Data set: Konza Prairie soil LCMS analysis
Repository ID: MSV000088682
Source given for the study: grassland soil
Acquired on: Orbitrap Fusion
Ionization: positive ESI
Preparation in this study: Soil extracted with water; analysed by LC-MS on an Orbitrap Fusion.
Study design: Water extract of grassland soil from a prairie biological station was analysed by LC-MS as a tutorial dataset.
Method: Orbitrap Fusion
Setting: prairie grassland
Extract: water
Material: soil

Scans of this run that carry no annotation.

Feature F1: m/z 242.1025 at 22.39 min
	92.971 0.058
	100.117 0.048
	128.013 0.084
	130.083 0.056
	142.086 1.000
	184.219 0.300
	186.208 0.627
	196.020 0.091

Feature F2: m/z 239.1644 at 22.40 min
	84.906 0.062
	93.070 0.073
	95.130 0.111
	105.030 0.119
	109.150 0.174
	121.121 0.214
	122.952 1.000
	133.066 0.063
	135.083 0.077
	137.065 0.126
	139.059 0.112
	150.951 0.070
	152.980 0.075
	161.040 0.092
	163.119 0.092
	164.971 0.067
	178.896 0.122
	188.990 0.065
	193.030 0.112
	207.078 0.210
	221.083 0.104
	224.982 0.131

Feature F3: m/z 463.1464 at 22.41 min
	72.931 0.091
	73.948 0.066
	90.904 0.122
	92.034 0.163
	143.862 0.046
	148.973 0.178
	149.920 0.075
	166.990 0.149
	168.021 0.058
	225.014 0.085
	226.133 0.059
	231.102 0.064
	254.951 0.132
	326.030 0.091
	341.037 0.250
	342.043 0.388
	342.866 0.118
	353.996 0.050
	358.949 0.327
	359.908 1.000
	364.737 0.049
	374.140 0.057

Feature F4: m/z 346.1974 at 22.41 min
	73.901 0.082
	86.013 0.455
	87.949 0.171
	96.928 0.087
	99.004 0.084
	101.061 0.081
	102.068 0.138
	116.060 0.088
	142.114 0.301
	155.077 0.114
	169.074 0.107
	180.979 0.116
	185.051 0.129
	187.093 1.000
	197.074 0.093
	199.106 0.106
	214.992 0.103
	217.069 0.115
	225.984 0.076
	228.007 0.172
	300.043 0.076
	313.908 0.120

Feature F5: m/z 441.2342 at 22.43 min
	69.896 0.419
	71.969 0.133
	86.060 0.151
	116.065 0.063
	126.064 0.113
	169.020 0.346
	171.129 0.033
	185.026 0.103
	195.051 0.045
	196.055 0.060
	197.034 0.154
	212.982 0.391
	215.130 0.090
	229.124 0.079
	245.023 0.612
	328.265 0.041
	341.351 0.050
	342.146 1.000
	423.131 0.033

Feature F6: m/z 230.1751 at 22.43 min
	56.977 0.335
	82.988 0.051
	93.111 0.072
	95.091 0.298
	107.115 0.099
	109.112 1.000
	110.956 0.354
	121.054 0.073
	123.102 0.112
	125.114 0.288
	133.070 0.031
	137.132 0.034
	138.962 0.402
	149.087 0.700
	151.012 0.420
	152.975 0.115
	167.046 0.590
	177.089 0.053
	195.078 0.395

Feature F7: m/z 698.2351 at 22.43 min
	84.968 0.357
	96.903 0.227
	103.138 0.064
	114.063 0.034
	114.897 0.067
	126.949 0.720
	140.986 0.513
	144.074 0.053
	144.974 1.000
	153.128 0.032
	157.093 0.033
	158.940 0.096
	162.940 0.141
	177.117 0.072
	218.871 0.057
	263.940 0.060
	294.069 0.032
	303.331 0.051
	337.110 0.071
	338.192 0.032
	381.277 0.042
	468.658 0.034

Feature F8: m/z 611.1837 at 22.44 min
	211.091 0.058
	221.115 0.490
	222.105 0.165
	225.066 0.116
	238.961 0.155
	281.056 0.224
	282.095 0.139
	284.975 0.655
	285.940 0.464
	298.197 0.094
	299.218 0.253
	300.082 0.234
	306.067 0.056
	345.018 0.091
	354.941 0.669
	356.016 1.000
	356.862 0.112
	381.879 0.079
	420.009 0.196
	432.778 0.068
	437.067 0.057
	553.987 0.061

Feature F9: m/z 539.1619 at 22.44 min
	149.057 0.351
	149.975 0.160
	166.884 0.221
	167.996 0.184
	180.097 0.151
	248.120 0.229
	281.102 0.244
	282.079 0.511
	283.083 0.766
	284.063 0.459
	298.947 0.435
	299.931 0.812
	300.846 0.710
	301.957 1.000
	344.319 0.188
	345.313 0.204
	345.948 0.296
	347.897 0.273
	385.337 0.253
	416.021 0.170
	417.085 0.241
	417.993 0.230

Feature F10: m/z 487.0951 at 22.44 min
	131.159 0.259
	138.924 0.119
	140.030 1.000
	157.174 0.137
	167.928 0.410
	169.108 0.400
	192.955 0.192
	196.943 0.229
	214.953 0.454
	233.010 0.116
	242.924 0.802
	253.002 0.165
	298.934 0.324
	313.726 0.192
	350.979 0.123
	353.686 0.332
	374.228 0.159
	377.043 0.117
	378.821 0.136
	379.974 0.112
	388.437 0.179
	409.963 0.155

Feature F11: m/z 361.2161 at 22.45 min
	86.112 0.325
	86.981 0.132
	116.015 0.118
	156.046 0.171
	162.934 0.140
	170.964 0.060
	185.003 0.097
	201.132 0.993
	202.082 1.000
	217.046 0.064
	225.030 0.064
	232.036 0.074
	238.135 0.065
	242.937 0.081
	251.076 0.104
	257.881 0.075
	269.118 0.783
	286.787 0.507
	297.203 0.185
	300.835 0.084
	317.219 0.117
	325.972 0.082

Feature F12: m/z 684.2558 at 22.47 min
	61.056 0.034
	72.972 0.089
	90.981 0.267
	96.910 0.219
	117.051 0.053
	127.025 0.376
	144.912 1.000
	163.029 0.567
	221.126 0.034
	241.055 0.038
	288.903 0.035
	326.038 0.043
	358.932 0.047
	391.477 0.045

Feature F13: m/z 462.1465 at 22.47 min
	73.055 0.125
	91.054 0.166
	104.983 0.035
	148.944 0.286
	166.951 0.092
	211.988 0.035
	222.918 0.053
	224.944 0.036
	324.897 0.131
	340.958 0.542
	342.978 0.051
	358.873 1.000
	359.701 0.036
	368.885 0.034
	398.917 0.045
	429.108 0.042
	462.146 0.032

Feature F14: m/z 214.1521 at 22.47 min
	57.931 0.211
	93.999 0.182
	95.016 0.159
	95.934 0.270
	108.076 0.230
	109.040 0.567
	110.035 1.000
	110.982 0.395
	112.074 0.382
	122.042 0.169
	123.114 0.138
	124.087 0.194
	125.033 0.231
	126.040 0.256
	134.125 0.136
	137.056 0.163
	138.967 0.148
	140.098 0.273
	150.022 0.775
	152.043 0.184
	153.947 0.131
	168.006 0.592

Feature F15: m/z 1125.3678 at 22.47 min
	96.135 0.060
	97.029 0.322
	112.888 0.084
	132.828 0.090
	134.932 0.060
	143.032 0.041
	156.856 0.105
	157.985 0.055
	161.191 0.136
	171.041 0.053
	174.807 0.073
	175.938 1.000
	192.977 0.276
	197.020 0.054
	406.102 0.047

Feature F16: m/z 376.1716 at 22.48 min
	83.932 0.275
	85.935 1.000
	87.022 0.153
	87.996 0.252
	101.982 0.204
	104.040 0.257
	132.020 0.752
	139.018 0.181
	154.037 0.171
	154.983 0.192
	181.043 0.961
	182.999 0.159
	195.061 0.199
	199.118 0.378
	201.035 0.523
	217.167 0.300
	226.916 0.246
	243.169 0.172
	245.105 0.723
	247.017 0.403
	312.980 0.199
	330.217 0.145

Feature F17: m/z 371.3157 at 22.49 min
	56.962 0.097
	70.919 0.159
	80.977 0.127
	90.939 0.229
	110.007 0.085
	111.013 0.753
	129.048 1.000
	142.997 0.169
	144.999 0.138
	147.068 0.413
	162.950 0.101
	223.924 0.081
	235.033 0.099
	246.780 0.090
	259.098 0.101
	268.115 0.160
	275.222 0.114
	284.941 0.279
	307.140 0.118
	318.120 0.143
	327.218 0.084
	339.049 0.082

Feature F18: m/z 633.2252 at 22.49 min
	122.951 0.050
	136.115 0.058
	137.997 0.356
	140.888 0.258
	154.052 0.098
	164.038 0.061
	181.023 0.099
	182.002 1.000
	199.954 0.180
	209.844 0.072
	219.065 0.071
	223.095 0.049
	249.974 0.043
	255.133 0.091
	258.979 0.318
	275.984 0.052
	300.966 0.054
	315.053 0.099
	316.922 0.046
	414.881 0.041
	487.167 0.072
	565.216 0.057

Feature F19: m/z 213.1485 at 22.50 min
	56.931 0.631
	66.920 0.145
	80.991 0.062
	83.058 0.092
	84.905 0.116
	93.010 0.126
	95.073 0.327
	107.038 0.189
	109.055 1.000
	110.991 0.448
	119.029 0.063
	121.003 0.134
	123.073 0.108
	125.022 0.293
	133.062 0.093
	135.090 0.078
	136.987 0.047
	139.055 0.215
	149.022 0.526
	151.045 0.126
	152.989 0.051
	167.055 0.290

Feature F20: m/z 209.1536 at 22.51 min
	68.893 0.105
	70.992 0.071
	82.940 0.094
	93.004 0.117
	95.054 0.177
	97.077 0.066
	104.978 0.083
	107.019 0.468
	109.058 0.132
	121.092 0.200
	123.056 0.119
	125.027 0.080
	130.994 0.073
	133.033 0.075
	135.014 0.137
	139.021 0.070
	147.101 0.098
	149.120 0.129
	151.011 1.000
	162.987 0.073
	173.039 0.073
	191.048 0.153

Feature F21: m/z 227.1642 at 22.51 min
	56.935 0.334
	68.916 0.152
	72.942 0.227
	83.003 0.149
	84.969 0.154
	92.923 0.144
	95.083 0.233
	107.046 0.207
	109.037 1.000
	111.003 0.274
	121.090 0.346
	123.035 0.237
	124.970 0.282
	132.972 0.321
	135.069 0.234
	139.052 0.222
	149.036 0.531
	151.030 0.277
	153.048 0.390
	167.096 0.187
	172.988 0.147
	195.086 0.125

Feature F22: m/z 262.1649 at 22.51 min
	81.107 0.106
	83.047 0.079
	85.075 0.084
	96.908 0.110
	99.018 1.000
	107.143 0.115
	109.057 0.265
	110.944 0.091
	112.952 0.317
	121.038 0.172
	123.044 0.076
	125.032 0.075
	126.993 0.720
	135.021 0.098
	139.045 0.081
	147.059 0.069
	148.940 0.059
	153.107 0.053
	162.951 0.082
	166.927 0.067
	191.235 0.061
	230.102 0.109

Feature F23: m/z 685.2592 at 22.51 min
	60.943 0.135
	85.007 0.511
	90.941 0.277
	92.002 0.067
	96.910 0.251
	99.114 0.120
	117.137 0.067
	126.932 0.396
	127.950 0.107
	144.907 1.000
	145.944 0.554
	162.915 0.464
	164.004 0.069
	170.001 0.068
	213.177 0.092
	277.860 0.077
	290.312 0.063
	355.914 0.123
	358.361 0.089
	360.094 0.066
	461.204 0.105
	513.081 0.086

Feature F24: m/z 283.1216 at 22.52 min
	69.077 0.413
	84.868 0.417
	94.995 0.841
	96.966 0.634
	98.884 0.961
	109.035 0.752
	120.974 1.000
	121.962 0.371
	122.940 0.726
	135.053 0.992
	146.998 0.678
	153.054 0.457
	162.083 0.441
	163.966 0.400
	178.957 0.730
	191.066 0.468
	193.110 0.578
	205.012 0.460
	219.183 0.406
	224.017 0.526
	237.049 0.723
	265.109 0.635

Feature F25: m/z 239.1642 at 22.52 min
	82.935 0.096
	94.982 0.093
	96.999 0.072
	101.060 0.140
	105.088 0.140
	109.008 0.087
	119.108 0.066
	121.040 0.311
	123.079 1.000
	133.147 0.070
	137.016 0.094
	144.924 0.093
	151.007 0.086
	160.944 0.099
	163.103 0.127
	164.935 0.081
	179.000 0.109
	193.084 0.113
	203.074 0.070
	207.047 0.106
	221.075 0.065
	224.979 0.091

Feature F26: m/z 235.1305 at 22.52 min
	80.994 0.367
	81.998 0.272
	93.074 0.317
	94.968 0.304
	110.978 0.506
	119.030 0.426
	121.104 0.260
	123.087 0.451
	147.013 0.377
	149.110 0.502
	157.145 0.303
	160.985 0.753
	174.829 0.408
	176.020 0.768
	179.177 0.295
	189.026 0.572
	190.023 0.468
	191.012 0.263
	203.124 1.000
	217.217 0.694
	220.083 0.293
	221.063 0.754

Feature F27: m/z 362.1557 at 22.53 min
	86.034 0.237
	87.958 0.080
	90.961 0.035
	133.987 0.038
	141.108 0.087
	149.072 0.035
	155.940 0.110
	183.193 0.109
	183.973 0.065
	185.020 0.069
	187.019 0.061
	201.040 1.000
	201.874 0.049
	223.904 0.032
	231.034 0.070
	235.028 0.034
	270.020 0.062
	287.973 0.048
	316.134 0.054

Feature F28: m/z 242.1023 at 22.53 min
	92.968 0.069
	128.106 0.038
	130.115 0.051
	142.039 1.000
	184.086 0.292
	186.192 0.610
	196.003 0.079

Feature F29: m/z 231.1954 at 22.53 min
	56.968 0.071
	68.919 0.087
	95.071 0.033
	109.008 1.000
	110.056 0.119
	110.961 0.047
	112.012 0.033
	126.031 0.033
	127.045 0.064
	138.948 0.036
	140.020 0.052
	149.998 0.120
	152.103 0.049
	168.053 0.089
	196.183 0.076

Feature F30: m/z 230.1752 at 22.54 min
	56.934 0.382
	58.944 0.039
	93.104 0.064
	95.097 0.326
	107.097 0.112
	109.060 1.000
	111.034 0.349
	121.112 0.077
	123.016 0.146
	125.102 0.272
	133.151 0.031
	135.067 0.082
	137.160 0.035
	138.983 0.446
	149.100 0.733
	151.123 0.439
	152.970 0.100
	167.147 0.619
	176.988 0.050
	195.037 0.435
